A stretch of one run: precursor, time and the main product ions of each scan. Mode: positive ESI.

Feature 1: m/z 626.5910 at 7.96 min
       m/e   Relative
---------------------
   83.0873          8
   97.1018         13
  266.2891         25
  297.2584         45
  314.2881        100
  315.2697         38
  332.3022         42
  578.5891         11
  608.5729         72
  626.5971         27

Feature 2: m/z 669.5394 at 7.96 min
       m/e   Relative
---------------------
  138.0607         87
  260.0266         30
  270.0058        100
  283.2617         55
  363.9782         66
  568.6885         41
  604.5909         58
  606.5957         65
  622.8359         62
  645.4404         50

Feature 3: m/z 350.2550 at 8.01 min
       m/e   Relative
---------------------
   56.0479         40
   61.0134         27
   87.0591         42
   87.0893         10
   97.9801         15
  115.0931        100
  143.0858         34
  150.8826          9
  160.1136         13
  171.1225         30

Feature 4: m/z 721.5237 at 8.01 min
       m/e   Relative
---------------------
   42.0359          8
   59.0608        100
   59.0821         13
  133.0836         10
  297.6917          4
  297.9324          3
  312.8911          5
  407.3173          4
  414.3827          4
  514.1223          5

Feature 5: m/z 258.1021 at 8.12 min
       m/e   Relative
---------------------
   62.0576         11
   69.0667         14
   77.0354          9
  106.0654        100
  106.1095          9
  117.0675          5
  133.0149         16
  174.9509          9
  186.0620         26
  240.0898         10

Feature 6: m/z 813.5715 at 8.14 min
       m/e   Relative
---------------------
  133.0954          2
  138.9566          3
  322.8460          2
  492.8155          3
  502.4109          4
  532.8104          3
  535.2651         15
  536.2573          3
  536.4044          2
  813.5699        100

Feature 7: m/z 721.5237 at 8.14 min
       m/e   Relative
---------------------
   59.0615        100
   60.0818         21
  260.1997         10
  274.3397          4
  397.2715         16
  397.3334          4
  424.3460          8
  436.1855          5
  452.7878          9
  642.6334          4

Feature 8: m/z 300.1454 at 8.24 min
       m/e   Relative
---------------------
   87.0585          7
  106.0665         83
  108.0780          8
  155.0896          4
  208.0732          5
  236.0864          8
  236.1130          5
  264.1206         11
  282.1256          8
  300.1411        100

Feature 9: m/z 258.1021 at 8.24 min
       m/e   Relative
---------------------
   44.0578         10
   45.0326         12
   55.0549         16
   91.0522         10
   93.0560          7
  106.0650        100
  133.0081          8
  186.0623          7
  240.0882         15
  258.0991         42

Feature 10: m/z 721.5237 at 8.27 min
       m/e   Relative
---------------------
   59.0607        100
   59.0813         13
  206.8841         10
  243.2269          8
  386.1232          3
  395.2559          5
  397.2835          4
  521.4177          4
  559.5767         11
  663.5264          3

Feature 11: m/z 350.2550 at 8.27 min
       m/e   Relative
---------------------
   45.0354         11
   87.0647         79
  115.0571         39
  115.0944        100
  117.0772         23
  143.0559         10
  143.0907         16
  143.1245          9
  171.1191         50
  264.3069         10

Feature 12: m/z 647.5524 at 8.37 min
       m/e   Relative
---------------------
   95.9948          7
  145.1751          7
  189.1564          8
  228.2001          8
  311.2929         10
  341.2941         16
  434.4561         13
  445.3914         14
  448.0087         16
  647.5580        100

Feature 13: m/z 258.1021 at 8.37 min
       m/e   Relative
---------------------
   59.0557          4
   80.0482         14
   93.0554         15
  106.0643        100
  106.1315          4
  149.1412          5
  168.0412         23
  186.0583         37
  240.0850         13
  258.1008         19

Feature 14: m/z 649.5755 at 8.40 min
       m/e   Relative
---------------------
   59.0613        100
  106.0648         24
  130.9436         18
  204.7579         12
  320.9087         37
  337.2701         69
  365.2946         55
  365.3830         18
  393.3359         17
  454.8218         14

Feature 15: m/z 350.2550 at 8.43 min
       m/e   Relative
---------------------
   56.0472         25
   87.0618         45
   89.0464          8
  115.0576         22
  115.0909        100
  115.1397         11
  117.0731         48
  143.0863          9
  171.1232         21
  171.1621          9

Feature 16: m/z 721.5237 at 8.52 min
       m/e   Relative
---------------------
   59.0604        100
  159.1089          9
  200.7802          2
  292.2353          2
  347.2926          2
  397.2772         81
  398.2705          8
  399.4709          3
  477.4479          3
  493.0236          2

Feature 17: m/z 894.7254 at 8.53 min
       m/e   Relative
---------------------
  128.9348          4
  139.8510          3
  143.9194          2
  195.0420          4
  196.1499          4
  368.0347          2
  426.4511          6
  613.4797         10
  722.3630          2
  894.7209        100

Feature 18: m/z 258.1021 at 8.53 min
       m/e   Relative
---------------------
   59.0568          8
   73.0695         29
   93.0581         52
   94.0614         24
  106.0644        100
  106.0925         25
  133.0092         10
  186.0607         43
  207.0261         16
  240.0962         17

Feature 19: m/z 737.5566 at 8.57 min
       m/e   Relative
---------------------
   61.9251          4
  358.9032          4
  370.2544          3
  413.2475         25
  464.0607          5
  484.7948          6
  524.2948          6
  535.5223          3
  543.0291          4
  737.5560        100

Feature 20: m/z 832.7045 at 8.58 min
       m/e   Relative
---------------------
   43.0561         20
  175.1420         13
  184.0729         74
  397.3832        100
  409.2780         14
  439.6644         13
  458.3502         21
  502.7897         12
  773.7820         18
  832.7021         47

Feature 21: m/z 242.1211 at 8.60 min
       m/e   Relative
---------------------
  106.0659        100
  106.1270          3
  134.0433         14
  169.0657          2
  178.0678          7
  182.0706          2
  186.0572          3
  213.0759          3
  214.0855          9
  242.1220         18

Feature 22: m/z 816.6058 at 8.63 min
       m/e   Relative
---------------------
   59.0613         14
   59.0854          7
  133.0810          9
  408.2322         13
  421.2222          9
  475.2957          6
  610.4204          6
  679.4690         17
  804.3010          6
  816.6016        100

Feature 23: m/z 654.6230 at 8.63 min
       m/e   Relative
---------------------
   95.0865         49
  196.8679         17
  266.2785         39
  314.2809         30
  315.2693         47
  332.2920         51
  342.3224         24
  636.6143        100
  636.7156         23
  654.6304         70

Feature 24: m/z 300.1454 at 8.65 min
       m/e   Relative
---------------------
   45.0393         10
   45.0522         10
   58.0642          8
   89.0564         19
   93.0559         30
  106.0660         68
  210.1848          5
  236.0873         19
  282.1380         17
  300.1440        100

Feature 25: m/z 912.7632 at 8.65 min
       m/e   Relative
---------------------
  177.1639          7
  221.1767          8
  261.2266         12
  425.3062          9
  597.4855         12
  599.5099         57
  599.5925          8
  615.4917        100
  878.7083          7
  895.7227         15

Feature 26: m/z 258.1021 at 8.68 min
       m/e   Relative
---------------------
   55.0515         23
   73.0638         42
   85.1036         29
   93.0580         57
  106.0632        100
  133.0103         44
  179.0362         33
  186.0629         30
  240.0809         45
  258.0983        100

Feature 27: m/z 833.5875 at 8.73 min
       m/e   Relative
---------------------
  115.8692          2
  184.0728         10
  263.1658          2
  278.2006          3
  385.2873          2
  445.8850          2
  474.9970          7
  493.7847          3
  572.6660          3
  833.5856        100

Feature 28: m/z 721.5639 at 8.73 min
       m/e   Relative
---------------------
   59.0630         60
   60.0819          8
   69.9177          4
  329.7171          3
  347.2995         26
  397.2716        100
  397.3974          4
  525.2925          6
  551.2977          4
  579.3922          3

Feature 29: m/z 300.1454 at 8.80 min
       m/e   Relative
---------------------
   89.0600         13
   93.0578         22
  106.0639         77
  106.0960          8
  108.0773          8
  137.0031          8
  240.0772          7
  270.1034         12
  282.1295         25
  300.1423        100

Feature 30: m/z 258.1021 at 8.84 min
       m/e   Relative
---------------------
   58.0631         18
   73.0621          6
   80.0456          8
   91.0527          8
   93.0549         35
  106.0654        100
  186.0603         56
  186.1179          7
  186.1587          6
  240.0877          9

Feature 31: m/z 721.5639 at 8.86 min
       m/e   Relative
---------------------
   42.0353          5
   45.0354          6
   59.0605        100
  109.1014          4
  347.2943          3
  397.2734         56
  397.3896          3
  459.2138          4
  527.7325          2
  663.4330          2

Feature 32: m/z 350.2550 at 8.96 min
       m/e   Relative
---------------------
   56.0471         28
   87.0618         94
   89.0579          8
  115.0574         17
  115.0948        100
  117.0707         18
  143.0916         17
  171.1214         29
  186.1258         22
  200.1320         10

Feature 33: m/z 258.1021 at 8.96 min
       m/e   Relative
---------------------
   93.0578         59
   97.0688          9
  106.0659         76
  136.9936         12
  168.8008          9
  186.0566         30
  194.0339          8
  220.0495         12
  240.0746         14
  258.0992        100

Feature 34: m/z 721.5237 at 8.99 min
       m/e   Relative
---------------------
   42.0328          7
   59.0618        100
  203.9463          4
  379.2716          6
  397.1899          7
  397.2711         51
  397.3242         10
  397.4498          4
  398.2756          5
  407.6951          4

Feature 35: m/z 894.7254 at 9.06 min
       m/e   Relative
---------------------
   59.0590          5
  319.2216          3
  545.2521          4
  595.4987          3
  598.2811          3
  632.8261          4
  634.7150          3
  637.4896          4
  637.5414          3
  894.7215        100

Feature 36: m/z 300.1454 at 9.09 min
       m/e   Relative
---------------------
   45.0374         13
   93.0639         24
  106.0670        100
  106.1219         10
  137.0089         16
  139.1101         13
  169.0323         11
  199.7746          7
  208.0585         10
  282.1353         16

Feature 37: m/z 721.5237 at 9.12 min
       m/e   Relative
---------------------
   59.0607        100
  131.0638          3
  144.0905          3
  244.1690          4
  397.2756         39
  397.3848          2
  398.2246          2
  518.0643          2
  641.4341          3
  705.4679          5

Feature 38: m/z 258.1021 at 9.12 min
       m/e   Relative
---------------------
   93.0615         22
   93.0873          5
   99.9803          6
  106.0663        100
  163.0995         12
  186.0533         16
  186.1080          3
  240.0894         28
  242.0586          8
  258.0985         31

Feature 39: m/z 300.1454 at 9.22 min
       m/e   Relative
---------------------
   89.0628         11
  106.0647         71
  106.8899          6
  106.9096          4
  204.0912          7
  208.0612         10
  215.2660          3
  258.0800          4
  282.1302         22
  300.1492        100

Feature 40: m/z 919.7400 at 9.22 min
       m/e   Relative
---------------------
   44.9274         52
  229.0286         69
  255.8304         52
  281.8905         59
  297.2595         58
  423.7278         60
  543.0950        100
  596.2249         81
  637.4573         57
  918.0097         63

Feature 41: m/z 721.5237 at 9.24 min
       m/e   Relative
---------------------
   42.0356          3
   59.0613        100
  117.0845          4
  127.0892          8
  186.0645          3
  370.9712          2
  397.2731         26
  397.4034          2
  397.7335          7
  450.6864          2

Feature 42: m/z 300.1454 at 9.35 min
       m/e   Relative
---------------------
   81.0703         19
   93.0536          6
  106.0645         81
  108.0844         11
  108.9787          5
  111.0928          6
  236.0932          6
  270.0953         10
  282.1285         12
  300.1442        100

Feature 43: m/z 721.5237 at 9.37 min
       m/e   Relative
---------------------
   42.0320          8
   50.0318          7
   59.0601        100
   71.9159          3
  184.0147          3
  347.2917          7
  397.2759         36
  397.7544          6
  398.2973          5
  714.3647          5

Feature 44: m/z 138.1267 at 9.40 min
       m/e   Relative
---------------------
   67.0527        100
   67.0871         17
   79.0463         52
   79.0755         21
   80.0613         54
   91.0621         13
   93.0578         30
   95.0685         28
  122.0933         44
  123.0886         27

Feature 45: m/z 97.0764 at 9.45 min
       m/e   Relative
---------------------
   42.0366         18
   48.9447          7
   56.0511        100
   62.0179          6
   81.0407         11
   81.0550          9
   97.0781         66

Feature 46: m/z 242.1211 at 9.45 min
       m/e   Relative
---------------------
   80.0521         16
   93.0572         10
  106.0645        100
  110.9303          5
  135.0398          4
  168.0458          5
  169.0447          4
  178.0646          9
  199.0666          5
  214.0942          5

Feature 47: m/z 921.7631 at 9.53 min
       m/e   Relative
---------------------
   45.0450        100
   59.0601         94
   60.0797          4
  284.9175          2
  375.9236          1
  456.2035          1
  601.5378          2
  677.8242          1
  810.5529          1
  921.7505         15

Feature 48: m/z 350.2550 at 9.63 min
       m/e   Relative
---------------------
   59.0328         15
   79.0514         16
   87.0615         53
   88.9805          6
   89.0384         25
  115.0168          9
  115.0563         13
  115.0927        100
  291.1724         11
  323.9233          8

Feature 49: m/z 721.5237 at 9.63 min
       m/e   Relative
---------------------
   59.0606        100
   80.9801          3
  332.0033          3
  397.2761         34
  398.2721         15
  476.7926          4
  512.3286          3
  545.2183          5
  653.3600          3
  700.1683          3

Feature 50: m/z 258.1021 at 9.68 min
       m/e   Relative
---------------------
   55.0566         32
   59.0608         12
   77.0407         12
   93.0574         38
   99.0499         15
  106.0664        100
  108.0816         17
  151.0334         15
  186.0601         43
  240.1026         12

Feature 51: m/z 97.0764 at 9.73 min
       m/e   Relative
---------------------
   42.0367         25
   50.9631          7
   56.0505        100
   65.0850          7
   97.0773         59

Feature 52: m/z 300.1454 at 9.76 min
       m/e   Relative
---------------------
   45.0355         11
   78.0308         12
   83.0839          4
   93.0578         11
  106.0653         98
  175.0638          4
  258.0935          4
  270.0935         11
  282.1272         10
  300.1442        100

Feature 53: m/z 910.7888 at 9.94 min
       m/e   Relative
---------------------
   45.0478          4
   59.0610        100
  109.1055          6
  119.8886          3
  183.2206          3
  479.2768          7
  523.5964          3
  828.2034          5
  877.4203          4
  910.7756         25

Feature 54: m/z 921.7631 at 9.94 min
       m/e   Relative
---------------------
   69.0445        100
   69.0945          5
   85.0653          6
  119.0874          3
  389.3144          3
  575.5035          7
  576.5096         17
  597.4878          3
  621.4620          4
  921.7762         10

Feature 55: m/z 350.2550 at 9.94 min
       m/e   Relative
---------------------
   59.0303         26
   87.0653        100
  115.0913         96
  116.1005         17
  143.0564         30
  143.0882         64
  143.1385         14
  171.1183         95
  254.1315          8
  278.7366          7

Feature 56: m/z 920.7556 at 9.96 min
       m/e   Relative
---------------------
   69.0453         13
  113.0958          8
  189.1623          9
  200.1499          7
  311.2401         13
  573.4906          8
  575.5007        100
  623.5068         11
  647.5023         25
  903.7488          8

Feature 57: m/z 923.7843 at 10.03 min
       m/e   Relative
---------------------
   45.0452        100
  189.1206         12
  491.4855         18
  598.4949         20
  599.5209         19
  600.5215         21
  625.5145         33
  626.5073         26
  644.4922         15
  906.7770         22

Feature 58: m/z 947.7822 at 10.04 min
       m/e   Relative
---------------------
   50.0641         10
   69.0455        100
  120.0769         14
  123.1146         16
  542.4575          9
  601.5219         16
  602.5115         18
  647.5031         14
  648.5007         12
  947.7689         10

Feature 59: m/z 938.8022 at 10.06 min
       m/e   Relative
---------------------
   59.0613        100
   60.0650          6
   60.0820         15
  221.7990          2
  326.0453          3
  576.9813         10
  598.8282          3
  831.8702          2
  871.7164          2
  882.1512         10

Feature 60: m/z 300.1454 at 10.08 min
       m/e   Relative
---------------------
   66.9623          3
   93.0557          8
  106.0653         77
  147.0308          4
  150.8456          2
  228.1025          2
  252.0850          5
  264.1227          6
  282.1409         10
  300.1457        100

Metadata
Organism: Mus musculus
Method: Q-TOF positive mode, MS/MS, CSH column
Project: Metabolomics Workbench ST000321 - GNPS - Effects of LGG on current drinkers gut metabolism
MassIVE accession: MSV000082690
